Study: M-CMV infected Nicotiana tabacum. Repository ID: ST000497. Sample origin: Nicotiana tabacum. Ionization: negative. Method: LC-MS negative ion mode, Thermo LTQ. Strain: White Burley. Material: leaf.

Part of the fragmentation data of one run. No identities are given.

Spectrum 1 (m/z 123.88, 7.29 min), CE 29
61.79 <100>, 79.66 <77>, 123.88 <37>, 104.84 <8>, 78.71 <7>
103.63 <1>, 91.82 <1>

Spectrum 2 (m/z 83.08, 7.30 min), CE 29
82.73 <100>

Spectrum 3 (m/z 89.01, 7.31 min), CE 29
88.75 <100>, 87.69 <7>

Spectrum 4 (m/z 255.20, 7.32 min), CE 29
254.89 <100>, 255.53 <64>, 251.80 <25>, 234.08 <18>, 237.13 <17>
212.04 <11>, 211.07 <9>, 228.10 <8>, 156.91 <7>, 240.98 <6>
243.48 <6>, 236.01 <6>, 196.97 <6>, 193.03 <6>, 160.74 <5>
143.90 <4>, 195.11 <4>, 231.04 <3>, 113.06 <3>, 190.85 <2>

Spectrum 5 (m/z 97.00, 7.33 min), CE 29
96.71 <100>, 52.66 <3>

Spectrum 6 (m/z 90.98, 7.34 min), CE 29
90.83 <100>, 89.97 <8>

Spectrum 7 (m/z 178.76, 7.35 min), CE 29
134.83 <100>, 160.94 <19>, 142.92 <7>, 178.92 <5>, 133.50 <3>
148.92 <2>, 118.98 <2>, 88.68 <2>, 159.02 <2>, 150.02 <2>
97.97 <2>, 130.73 <2>, 106.39 <1>

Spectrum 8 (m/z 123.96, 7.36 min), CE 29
61.77 <100>, 79.65 <66>, 123.93 <39>, 105.07 <10>, 78.49 <5>
59.87 <3>, 94.73 <3>, 105.97 <2>, 91.89 <1>, 88.72 <1>
76.30 <1>, 103.91 <1>

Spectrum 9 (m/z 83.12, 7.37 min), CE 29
82.81 <100>

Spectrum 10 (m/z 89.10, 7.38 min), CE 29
88.78 <100>, 87.93 <8>

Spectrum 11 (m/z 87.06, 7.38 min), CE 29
86.77 <100>, 85.83 <8>

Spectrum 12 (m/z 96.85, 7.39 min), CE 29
96.66 <100>, 52.76 <3>

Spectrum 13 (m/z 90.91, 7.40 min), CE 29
90.61 <100>, 88.89 <1>

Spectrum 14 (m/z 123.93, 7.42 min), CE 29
61.70 <100>, 79.55 <84>, 123.87 <41>, 103.94 <4>, 104.83 <4>
59.72 <2>

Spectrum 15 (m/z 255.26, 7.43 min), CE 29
255.10 <100>, 230.82 <33>, 236.81 <23>, 237.47 <16>, 241.94 <16>
211.31 <14>, 243.18 <13>, 210.36 <12>, 235.90 <11>, 244.94 <9>
226.39 <7>, 194.27 <7>, 184.06 <6>, 238.50 <5>, 114.91 <4>
206.99 <4>, 209.04 <4>, 128.26 <4>, 196.23 <3>, 214.86 <3>
131.13 <2>, 171.08 <2>

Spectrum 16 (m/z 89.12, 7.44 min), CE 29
88.88 <100>, 88.22 <14>

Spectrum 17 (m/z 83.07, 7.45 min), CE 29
82.63 <100>, 81.70 <1>

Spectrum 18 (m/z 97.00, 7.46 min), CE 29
96.65 <100>, 52.72 <3>

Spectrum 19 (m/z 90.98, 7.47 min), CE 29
90.75 <100>, 71.95 <1>

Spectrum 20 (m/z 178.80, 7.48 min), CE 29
134.79 <100>, 160.96 <19>, 134.18 <15>, 142.95 <5>, 88.85 <3>
160.23 <3>, 178.88 <2>, 136.80 <2>, 120.73 <2>, 132.81 <2>
106.74 <1>, 159.13 <1>, 118.61 <1>, 116.87 <1>, 148.13 <1>

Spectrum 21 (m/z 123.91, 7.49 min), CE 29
61.74 <100>, 79.58 <85>, 124.01 <39>, 104.94 <6>, 59.90 <2>
105.80 <1>, 73.85 <1>, 70.52 <1>

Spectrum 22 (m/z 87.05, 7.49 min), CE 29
86.73 <100>, 86.00 <13>

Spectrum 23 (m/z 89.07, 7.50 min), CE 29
88.77 <100>, 87.74 <7>
